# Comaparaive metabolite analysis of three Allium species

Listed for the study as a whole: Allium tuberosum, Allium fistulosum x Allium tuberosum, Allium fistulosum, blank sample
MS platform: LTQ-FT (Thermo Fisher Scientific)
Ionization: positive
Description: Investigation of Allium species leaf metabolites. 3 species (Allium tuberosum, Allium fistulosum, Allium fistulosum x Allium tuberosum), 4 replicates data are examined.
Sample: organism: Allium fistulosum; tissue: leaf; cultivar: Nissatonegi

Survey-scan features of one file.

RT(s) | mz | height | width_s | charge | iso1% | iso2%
2496 | 625.275 | 1.7e4 | 34 | - | - | -
2496 | 1120.731 | 1.6e4 | 55 | - | - | -
2497 | 810.903 | 8.1e4 | 25 | - | - | -
2497 | 142.097 | 1.3e4 | 16 | - | - | -
2499 | 236.184 | 8.0e4 | 14 | - | - | -
2499 | 810.381 | 4.1e4 | 114 | - | - | -
2501 | 489.037 | 2.6e4 | 33 | - | - | -
2501 | 269.810 | 2.0e4 | 65 | - | - | -
2501 | 359.748 | 2.0e4 | 11 | - | - | -
2501 | 609.240 | 1.9e4 | 85 | - | - | -
2501 | 483.050 | 1.8e4 | 19 | - | - | -
2503 | 317.138 | 5.0e4 | 11 | - | - | -
2503 | 818.915 | 2.0e4 | 68 | - | - | -
2503 | 762.492 | 1.9e4 | 62 | - | - | -
2505 | 810.843 | 1.7e4 | 40 | - | - | -
2505 | 684.087 | 1.5e4 | 35 | - | - | -
2507 | 541.282 | 3.4e4 | 34 | - | - | -
2507 | 481.157 | 1.8e4 | 38 | - | - | -
2507 | 537.158 | 1.6e4 | 46 | - | - | -
2507 | 392.108 | 1.4e4 | 28 | - | - | -
2508 | 469.354 | 6.7e4 | 49 | - | - | -
2508 | 376.031 | 3.1e4 | 7 | - | - | -
2508 | 1101.665 | 1.9e4 | 71 | - | - | -
2508 | 578.312 | 1.7e4 | 17 | - | - | -
2508 | 465.134 | 1.6e4 | 45 | - | - | -
2510 | 558.920 | 2.3e4 | 29 | - | - | -
2512 | 1495.744 | 1.8e4 | 15 | - | - | -
2514 | 297.082 | 4.0e4 | 125 | - | - | -
2514 | 1057.063 | 1.5e4 | 33 | - | - | -
2516 | 409.031 | 2.5e4 | 40 | - | - | -
2516 | 463.119 | 1.9e4 | 29 | - | - | -
2516 | 269.813 | 1.8e4 | 21 | - | - | -
2518 | 599.421 | 1.4e4 | 10 | - | - | -
2520 | 682.091 | 5.2e4 | 193 | 1 | 42 | -
2520 | 1407.785 | 2.2e4 | 30 | - | - | -
2522 | 810.903 | 7.6e4 | 13 | - | - | -
2522 | 224.013 | 5.3e4 | 10 | - | - | -
2522 | 376.032 | 2.9e4 | 19 | - | - | -
2522 | 380.036 | 2.5e4 | 61 | - | - | -
2522 | 378.028 | 2.3e4 | 60 | - | - | -
2522 | 466.127 | 1.8e4 | 56 | - | - | -
2524 | 1125.684 | 1.4e4 | 34 | - | - | -
2525 | 389.103 | 2.2e4 | 12 | - | - | -
2525 | 537.141 | 1.9e4 | 21 | - | - | -
2525 | 609.240 | 1.9e4 | 39 | - | - | -
2527 | 810.400 | 1.0e5 | 539 | - | - | -
2527 | 315.089 | 5.3e4 | 178 | - | - | -
2527 | 315.099 | 2.9e4 | 22 | - | - | -
2527 | 1056.812 | 1.6e4 | 58 | - | - | -
2529 | 611.287 | 6.3e4 | 1147 | - | - | -
2529 | 756.110 | 3.3e4 | 82 | - | - | -
2529 | 856.660 | 2.0e4 | 20 | - | - | -
2529 | 539.609 | 2.0e4 | 14 | - | - | -
2529 | 818.414 | 1.9e4 | 60 | - | - | -
2529 | 541.616 | 1.4e4 | 22 | - | - | -
2531 | 480.157 | 5.6e4 | 250 | 1 | 38 | 42
2531 | 1408.122 | 3.8e4 | 60 | 1 | 86 | -
2531 | 810.882 | 3.5e4 | 145 | - | - | -
2531 | 1102.670 | 1.5e4 | 22 | - | - | -
2531 | 775.536 | 1.4e4 | 14 | - | - | -
2533 | 1057.095 | 6.8e4 | 135 | - | - | -
2533 | 578.312 | 1.6e4 | 8 | - | - | -
2537 | 1056.844 | 8.9e4 | 158 | - | - | -
2537 | 338.109 | 2.7e4 | 16 | - | - | -
2537 | 856.259 | 1.9e4 | 42 | - | - | -
2537 | 345.282 | 1.6e4 | 40 | - | - | -
2537 | 811.379 | 1.6e4 | 51 | - | - | -
2539 | 1056.593 | 9.9e4 | 135 | - | - | -
2539 | 359.744 | 1.7e4 | 31 | - | - | -
2541 | 1070.324 | 1.8e4 | 23 | - | - | -
2541 | 316.100 | 1.4e4 | 21 | - | - | -
2543 | 558.586 | 2.8e4 | 46 | - | - | -
2545 | 464.133 | 8.4e4 | 16 | - | - | -
2545 | 465.127 | 7.4e4 | 148 | - | - | -
2545 | 358.368 | 3.5e4 | 8 | - | - | -
2545 | 599.400 | 3.1e4 | 22 | - | - | -
2547 | 1057.345 | 4.5e4 | 70 | - | - | -
2547 | 538.149 | 3.5e4 | 161 | - | - | -
2547 | 1409.458 | 2.3e4 | 33 | - | - | -
2547 | 470.357 | 2.2e4 | 71 | - | - | -
2547 | 269.812 | 1.7e4 | 33 | - | - | -
2547 | 215.848 | 1.7e4 | 10 | - | - | -
2547 | 607.266 | 1.5e4 | 61 | - | - | -
2549 | 540.948 | 9.0e4 | 298 | 3 | 52 | -
2549 | 1139.654 | 3.8e4 | 82 | - | - | -
2549 | 308.001 | 3.5e4 | 151 | - | - | -
2549 | 818.915 | 1.9e4 | 29 | - | - | -
2549 | 359.750 | 1.8e4 | 47 | - | - | -
2549 | 541.275 | 1.7e4 | 45 | - | - | -
2549 | 612.290 | 1.4e4 | 35 | - | - | -
2551 | 1070.073 | 2.2e4 | 45 | - | - | -
2551 | 539.618 | 1.6e4 | 10 | - | - | -
2553 | 1132.740 | 3.5e4 | 74 | - | - | -
2553 | 1056.311 | 1.7e4 | 43 | - | - | -
2555 | 1140.657 | 3.0e4 | 33 | - | - | -
2557 | 1124.683 | 4.4e4 | 88 | - | - | -
2557 | 376.032 | 3.7e4 | 46 | - | - | -
2557 | 378.029 | 2.6e4 | 42 | - | - | -
2557 | 742.539 | 1.7e4 | 16 | - | - | -
2559 | 236.184 | 8.4e4 | 19 | - | - | -
2559 | 856.459 | 2.4e4 | 40 | - | - | -
2559 | 776.233 | 2.2e4 | 19 | - | - | -
2561 | 224.012 | 2.7e4 | 15 | - | - | -
2563 | 1133.744 | 2.8e4 | 60 | - | - | -
2563 | 142.097 | 1.6e4 | 29 | - | - | -
2565 | 1408.790 | 4.6e4 | 114 | - | - | -
2565 | 1056.091 | 4.1e4 | 66 | - | - | -
2565 | 380.037 | 2.4e4 | 28 | - | - | -
2565 | 371.101 | 1.9e4 | 22 | - | - | -
2565 | 1123.645 | 1.7e4 | 13 | - | - | -
2565 | 609.240 | 1.7e4 | 22 | - | - | -
2565 | 810.342 | 1.7e4 | 37 | - | - | -
2567 | 568.192 | 2.7e4 | 64 | - | - | -
2567 | 625.276 | 1.8e4 | 12 | - | - | -
2569 | 540.613 | 1.1e5 | 197 | - | - | -
2569 | 609.312 | 2.1e4 | 255 | - | - | -
2569 | 812.421 | 1.9e4 | 50 | - | - | -
2569 | 1069.821 | 1.4e4 | 17 | - | - | -
2570 | 1056.343 | 9.8e4 | 123 | - | - | -
2570 | 610.296 | 3.7e4 | 10 | - | - | -
2570 | 512.273 | 2.4e4 | 24 | - | - | -
2570 | 1495.759 | 2.0e4 | 27 | - | - | -
2570 | 778.523 | 1.9e4 | 9 | - | - | -
2572 | 297.137 | 1.5e4 | 18 | - | - | -
2572 | 1056.315 | 1.3e4 | 16 | - | - | -
2573 | 1070.574 | 1.5e4 | 17 | - | - | -
2573 | 253.086 | 1.5e4 | 27 | - | - | -
2575 | 376.033 | 5.8e4 | 12 | - | - | -
2575 | 600.414 | 3.2e4 | 17 | - | - | -
2575 | 390.107 | 2.2e4 | 9 | - | - | -
2576 | 583.378 | 4.7e4 | 11 | 1 | 41 | -
2576 | 583.444 | 2.8e4 | 12 | 1 | 47 | 46
2576 | 1057.598 | 2.3e4 | 19 | - | - | -
2579 | 599.400 | 1.3e4 | 25 | - | - | -
2581 | 617.422 | 1.7e4 | 14 | - | - | -
2583 | 810.902 | 7.6e4 | 29 | - | - | -
2583 | 343.266 | 1.9e4 | 23 | - | - | -
2583 | 519.131 | 1.4e4 | 14 | - | - | -
2584 | 540.605 | 2.8e4 | 31 | - | - | -
2586 | 224.012 | 3.0e4 | 41 | - | - | -
2586 | 778.556 | 1.4e4 | 8 | - | - | -
2587 | 810.434 | 5.2e4 | 66 | - | - | -
2589 | 236.184 | 8.3e4 | 26 | - | - | -
2589 | 378.028 | 2.4e4 | 17 | - | - | -
2591 | 483.050 | 2.0e4 | 46 | - | - | -
2591 | 389.099 | 1.6e4 | 72 | - | - | -
2591 | 377.046 | 1.5e4 | 25 | - | - | -
2593 | 512.273 | 2.0e4 | 16 | - | - | -
2593 | 1102.669 | 1.5e4 | 91 | - | - | -
2595 | 378.040 | 4.8e4 | 26 | - | - | -
2595 | 1408.457 | 4.5e4 | 116 | - | - | -
2595 | 376.031 | 3.7e4 | 24 | - | - | -
2595 | 343.227 | 1.5e4 | 11 | - | - | -
2597 | 464.131 | 1.0e5 | 44 | - | - | -
2597 | 378.028 | 2.9e4 | 40 | - | - | -
2597 | 380.025 | 1.6e4 | 38 | - | - | -
2599 | 583.406 | 3.2e4 | 24 | - | - | -
2599 | 394.348 | 1.6e4 | 17 | - | - | -
2601 | 619.437 | 4.7e4 | 18 | 1 | 44 | -
2601 | 1155.648 | 2.8e4 | 28 | - | - | -
2601 | 1138.307 | 2.7e4 | 16 | - | - | -
2601 | 1056.562 | 2.0e4 | 12 | - | - | -
2601 | 862.994 | 1.9e4 | 25 | - | - | -
2601 | 594.157 | 1.4e4 | 44 | - | - | -
2603 | 1136.968 | 4.1e4 | 45 | 3 | 175 | -
2603 | 741.196 | 1.8e4 | 56 | - | - | -
2603 | 1056.310 | 1.4e4 | 33 | - | - | -
2605 | 1137.637 | 6.7e4 | 46 | 1 | 22 | -
2605 | 621.272 | 5.5e4 | 61 | 1 | 38 | -
2605 | 813.465 | 4.0e4 | 14 | - | - | -
2605 | 848.502 | 1.6e4 | 10 | - | - | -
2605 | 380.024 | 1.4e4 | 38 | - | - | -
2607 | 866.486 | 3.5e4 | 47 | 2 | 161 | -
2607 | 1154.981 | 2.5e4 | 18 | - | - | -
2607 | 1057.595 | 1.9e4 | 14 | - | - | -
2609 | 1138.677 | 7.8e4 | 38 | - | - | -
2609 | 866.736 | 5.8e4 | 41 | 2 | 74 | -
2609 | 266.233 | 2.3e4 | 170 | - | - | -
2609 | 1155.314 | 2.2e4 | 51 | - | - | -
2611 | 778.539 | 1.0e5 | 335 | 1 | 43 | -
2611 | 315.093 | 5.9e4 | 50 | - | - | -
2611 | 1137.971 | 5.6e4 | 27 | - | - | -
2611 | 465.134 | 1.7e4 | 33 | - | - | -
2611 | 142.097 | 1.6e4 | 25 | - | - | -
2611 | 1137.043 | 1.6e4 | 27 | 3 | 145 | -
2615 | 236.184 | 8.2e4 | 25 | - | - | -
2618 | 1155.983 | 1.8e4 | 21 | - | - | -
2618 | 1137.742 | 1.5e4 | 58 | - | - | -
2620 | 810.903 | 8.5e4 | 153 | - | - | -
2620 | 818.414 | 2.1e4 | 81 | - | - | -
2620 | 1138.047 | 1.8e4 | 62 | - | - | -
2620 | 553.262 | 1.3e4 | 19 | - | - | -
2622 | 810.381 | 3.9e4 | 79 | - | - | -
2622 | 249.206 | 3.5e4 | 121 | - | - | -
2622 | 791.532 | 2.1e4 | 66 | - | - | -
2622 | 811.374 | 1.4e4 | 61 | - | - | -
2622 | 773.521 | 1.4e4 | 36 | - | - | -
2626 | 610.275 | 5.8e4 | 26 | - | - | -
2626 | 541.274 | 1.5e4 | 32 | - | - | -
2626 | 578.312 | 1.5e4 | 19 | - | - | -
2626 | 1038.662 | 1.4e4 | 11 | - | - | -
2628 | 469.354 | 6.9e4 | 118 | 1 | 35 | -
2628 | 813.465 | 2.5e4 | 15 | - | - | -
2628 | 482.154 | 2.1e4 | 49 | - | - | -
2628 | 609.240 | 1.6e4 | 30 | - | - | -
2628 | 1141.661 | 1.6e4 | 40 | - | - | -
2630 | 382.030 | 3.3e4 | 60 | - | - | -
2630 | 539.155 | 1.3e4 | 21 | - | - | -
2633 | 464.131 | 1.1e5 | 27 | - | - | -
2633 | 465.128 | 8.9e4 | 64 | - | - | -
2633 | 376.031 | 4.1e4 | 11 | - | - | -
2633 | 308.001 | 3.2e4 | 21 | - | - | -
2633 | 371.101 | 2.0e4 | 38 | - | - | -
2633 | 554.186 | 1.6e4 | 26 | - | - | -
2633 | 612.291 | 1.4e4 | 50 | - | - | -
2635 | 378.040 | 4.3e4 | 28 | - | - | -
2637 | 480.158 | 6.4e4 | 98 | - | - | -
2637 | 512.273 | 2.2e4 | 80 | - | - | -
2637 | 521.136 | 2.0e4 | 37 | - | - | -
2639 | 391.109 | 1.0e5 | 79 | - | - | -
2639 | 235.183 | 7.1e4 | 8 | - | - | -
2639 | 540.605 | 2.9e4 | 118 | - | - | -
2641 | 1120.734 | 1.6e4 | 30 | - | - | -
2643 | 269.808 | 1.5e4 | 21 | - | - | -
2643 | 538.142 | 1.4e4 | 26 | - | - | -
2645 | 236.185 | 7.2e4 | 10 | - | - | -
2645 | 810.878 | 2.8e4 | 96 | - | - | -
2647 | 381.036 | 4.7e4 | 172 | - | - | -
2647 | 818.916 | 1.8e4 | 77 | - | - | -
2647 | 359.742 | 1.6e4 | 34 | - | - | -
2649 | 1056.563 | 1.6e4 | 29 | - | - | -
2651 | 537.158 | 2.4e4 | 105 | - | - | -
2654 | 703.214 | 3.1e4 | 29 | - | - | -
2656 | 308.001 | 3.5e4 | 35 | - | - | -
2656 | 378.028 | 2.7e4 | 31 | - | - | -
2659 | 538.141 | 1.5e4 | 12 | - | - | -
2659 | 380.024 | 1.4e4 | 49 | - | - | -
2661 | 269.808 | 1.6e4 | 45 | - | - | -
2663 | 539.616 | 1.9e4 | 49 | - | - | -
2663 | 483.050 | 1.8e4 | 34 | - | - | -
2665 | 391.109 | 9.0e4 | 41 | - | - | -
2665 | 810.436 | 4.7e4 | 89 | - | - | -
2665 | 609.240 | 1.9e4 | 25 | - | - | -
2665 | 473.065 | 1.5e4 | 13 | - | - | -
2667 | 315.093 | 4.2e4 | 62 | - | - | -
2667 | 601.426 | 3.4e4 | 15 | 1 | 35 | -
2667 | 687.183 | 1.5e4 | 28 | - | - | -
2669 | 376.032 | 4.0e4 | 44 | - | - | -
2669 | 378.027 | 3.2e4 | 23 | - | - | -
2671 | 480.158 | 7.1e4 | 128 | - | - | -
2671 | 541.282 | 3.2e4 | 27 | - | - | -
2671 | 359.748 | 2.0e4 | 76 | - | - | -
2671 | 609.240 | 1.7e4 | 90 | - | - | -
2673 | 810.378 | 3.4e4 | 49 | - | - | -
2673 | 540.940 | 2.5e4 | 56 | 3 | 49 | -
2673 | 539.625 | 1.7e4 | 27 | - | - | -
2673 | 280.248 | 1.7e4 | 23 | - | - | -
2673 | 463.115 | 1.6e4 | 63 | - | - | -
2677 | 389.116 | 4.8e4 | 15 | - | - | -
2677 | 378.028 | 2.4e4 | 15 | - | - | -
2677 | 942.625 | 1.6e4 | 31 | - | - | -
2677 | 568.181 | 1.4e4 | 25 | - | - | -
2680 | 1268.222 | 1.6e4 | 10 | - | - | -
2682 | 482.155 | 2.0e4 | 16 | - | - | -
2682 | 781.559 | 1.9e4 | 115 | - | - | -
2684 | 779.568 | 2.8e4 | 85 | - | - | -
2684 | 345.282 | 1.7e4 | 68 | - | - | -
2684 | 224.012 | 1.6e4 | 29 | - | - | -
2686 | 541.283 | 3.7e4 | 47 | - | - | -
2686 | 811.405 | 3.4e4 | 18 | - | - | -
2686 | 610.296 | 3.3e4 | 27 | - | - | -
2686 | 333.014 | 1.8e4 | 17 | - | - | -
2686 | 686.188 | 1.6e4 | 27 | - | - | -
2686 | 469.347 | 1.5e4 | 19 | - | - | -
2688 | 1495.762 | 2.1e4 | 10 | - | - | -
2688 | 618.518 | 1.7e4 | 12 | - | - | -
2690 | 465.128 | 9.9e4 | 86 | - | - | -
2690 | 380.026 | 1.9e4 | 64 | - | - | -
2690 | 742.197 | 1.6e4 | 61 | - | - | -
2690 | 297.137 | 1.6e4 | 78 | - | - | -
2692 | 481.157 | 2.0e4 | 45 | - | - | -
2694 | 634.409 | 3.4e4 | 10 | - | - | -
2694 | 539.608 | 1.6e4 | 14 | - | - | -
2694 | 512.274 | 1.3e4 | 16 | - | - | -
2698 | 780.556 | 3.5e4 | 178 | - | - | -
2698 | 333.014 | 2.2e4 | 14 | - | - | -
2698 | 932.611 | 1.6e4 | 37 | - | - | -
2698 | 811.375 | 1.4e4 | 45 | - | - | -
2700 | 391.109 | 1.1e5 | 49 | - | - | -
2700 | 477.280 | 3.2e4 | 58 | - | - | -
2700 | 519.132 | 1.6e4 | 16 | - | - | -
2700 | 607.266 | 1.5e4 | 52 | - | - | -
2702 | 236.184 | 1.0e5 | 20 | - | - | -
2702 | 628.208 | 1.9e4 | 27 | - | - | -
2702 | 942.568 | 1.6e4 | 35 | - | - | -
2702 | 541.615 | 1.4e4 | 10 | - | - | -
2704 | 617.515 | 3.4e4 | 75 | - | - | -
2704 | 378.028 | 3.2e4 | 24 | - | - | -
2704 | 812.423 | 2.3e4 | 10 | - | - | -
2706 | 391.111 | 9.7e4 | 10 | - | - | -
2708 | 485.266 | 3.5e4 | 60 | - | - | -
2708 | 958.650 | 2.3e4 | 70 | - | - | -
2708 | 628.185 | 1.7e4 | 35 | - | - | -
2708 | 359.741 | 1.6e4 | 10 | - | - | -
2710 | 941.623 | 3.4e4 | 58 | - | - | -
2710 | 591.489 | 2.1e4 | 39 | - | - | -
2710 | 753.569 | 1.9e4 | 29 | - | - | -
2710 | 818.416 | 1.8e4 | 12 | - | - | -
2712 | 740.524 | 7.5e4 | 100 | - | - | -
2712 | 469.354 | 6.3e4 | 29 | - | - | -
2712 | 389.103 | 3.5e4 | 8 | - | - | -
2712 | 810.383 | 3.1e4 | 16 | - | - | -
2712 | 382.030 | 2.8e4 | 64 | - | - | -
2712 | 1139.618 | 1.8e4 | 71 | - | - | -
2712 | 269.812 | 1.6e4 | 37 | - | - | -
2712 | 376.027 | 1.5e4 | 31 | - | - | -
2712 | 1124.723 | 1.4e4 | 17 | - | - | -
2714 | 539.147 | 4.2e4 | 156 | - | - | -
2714 | 465.134 | 1.8e4 | 79 | - | - | -
2714 | 742.541 | 1.6e4 | 50 | - | - | -
2714 | 632.526 | 1.4e4 | 61 | - | - | -
2714 | 743.195 | 1.4e4 | 33 | - | - | -
2716 | 1268.222 | 2.6e4 | 59 | - | - | -
2716 | 612.291 | 1.6e4 | 27 | - | - | -
2716 | 932.659 | 1.3e4 | 27 | - | - | -
2718 | 704.211 | 2.1e4 | 144 | - | - | -
2718 | 934.640 | 2.1e4 | 44 | - | - | -
2718 | 942.627 | 1.9e4 | 29 | - | - | -
2718 | 224.012 | 1.5e4 | 19 | - | - | -
2721 | 1123.721 | 1.7e4 | 46 | - | - | -
2723 | 583.416 | 1.1e5 | 10 | 1 | 54 | -
2723 | 618.430 | 1.1e5 | 13 | 1 | 37 | -
2723 | 601.416 | 5.5e4 | 10 | 1 | 41 | -
2723 | 1267.719 | 1.9e4 | 58 | - | - | -
2723 | 464.123 | 1.5e4 | 31 | - | - | -
2725 | 376.032 | 4.6e4 | 49 | - | - | -
2725 | 565.405 | 2.7e4 | 10 | - | - | -
2725 | 617.421 | 2.3e4 | 17 | 1 | 63 | -
2725 | 715.513 | 1.8e4 | 31 | - | - | -
2725 | 601.447 | 1.7e4 | 10 | - | - | -
2725 | 481.161 | 1.4e4 | 39 | - | - | -
2727 | 741.528 | 3.5e4 | 102 | - | - | -
2727 | 610.296 | 3.1e4 | 43 | - | - | -
2727 | 484.768 | 2.1e4 | 39 | - | - | -
2729 | 1123.646 | 4.0e4 | 80 | - | - | -
2729 | 519.131 | 1.7e4 | 10 | - | - | -
2731 | 933.637 | 7.0e4 | 66 | - | - | -
2731 | 1125.689 | 4.9e4 | 90 | - | - | -
2731 | 812.423 | 1.8e4 | 28 | - | - | -
2731 | 643.211 | 1.8e4 | 15 | - | - | -
2731 | 985.662 | 1.4e4 | 33 | - | - | -
2733 | 376.031 | 4.8e4 | 8 | - | - | -
2733 | 753.538 | 3.7e4 | 63 | - | - | -
2733 | 378.028 | 3.2e4 | 13 | - | - | -
2733 | 266.233 | 1.7e4 | 32 | - | - | -
2733 | 1495.770 | 1.6e4 | 13 | - | - | -
2733 | 687.185 | 1.3e4 | 15 | - | - | -
2735 | 379.039 | 1.1e5 | 13 | - | - | -
2735 | 391.109 | 1.1e5 | 11 | - | - | -
2735 | 591.490 | 3.3e4 | 36 | - | - | -
2735 | 1141.662 | 2.6e4 | 84 | - | - | -
2735 | 1268.722 | 2.2e4 | 27 | - | - | -
2737 | 249.206 | 2.9e4 | 30 | - | - | -
2737 | 1124.649 | 2.6e4 | 71 | - | - | -
2737 | 945.574 | 2.2e4 | 26 | - | - | -
2739 | 389.119 | 4.9e4 | 8 | - | - | -
2739 | 541.283 | 3.0e4 | 51 | - | - | -
2739 | 953.560 | 2.8e4 | 32 | 2 | 85 | -
2739 | 754.541 | 2.0e4 | 52 | - | - | -
2739 | 389.125 | 1.3e4 | 19 | - | - | -
2741 | 555.183 | 2.1e4 | 118 | - | - | -
2742 | 382.030 | 2.8e4 | 23 | - | - | -
2742 | 810.385 | 2.6e4 | 32 | - | - | -
2742 | 593.507 | 2.3e4 | 46 | - | - | -
2742 | 975.549 | 2.0e4 | 46 | - | - | -
2744 | 810.376 | 2.2e4 | 22 | - | - | -
2746 | 946.076 | 2.6e4 | 30 | 2 | 87 | -
2750 | 1279.215 | 4.4e4 | 118 | - | - | -
2750 | 776.511 | 3.8e4 | 20 | - | - | -
2750 | 554.186 | 1.7e4 | 57 | - | - | -
2750 | 743.194 | 1.4e4 | 31 | - | - | -
2752 | 381.036 | 5.5e4 | 26 | - | - | -
2752 | 1008.650 | 2.7e4 | 42 | - | - | -
2752 | 1314.627 | 2.2e4 | 47 | - | - | -
2752 | 937.490 | 1.9e4 | 67 | - | - | -
2753 | 1021.662 | 2.7e4 | 35 | - | - | -
2753 | 554.168 | 2.2e4 | 18 | 1 | 50 | -
2753 | 850.255 | 2.0e4 | 48 | - | - | -
2755 | 964.554 | 9.2e4 | 51 | 2 | 96 | -
2755 | 495.760 | 3.9e4 | 40 | - | - | -
2755 | 335.258 | 2.1e4 | 18 | - | - | -
2757 | 496.258 | 5.1e4 | 42 | 2 | 58 | -
2757 | 249.206 | 2.9e4 | 20 | - | - | -
2757 | 1432.853 | 1.8e4 | 27 | 2 | 135 | -
2759 | 1133.749 | 8.0e4 | 100 | - | - | -
2759 | 954.647 | 2.4e4 | 82 | 1 | 54 | -
2759 | 1280.218 | 2.2e4 | 95 | - | - | -
2761 | 309.998 | 4.2e4 | 236 | - | - | -
2761 | 616.494 | 2.2e4 | 64 | - | - | -
2761 | 811.405 | 1.9e4 | 16 | - | - | -
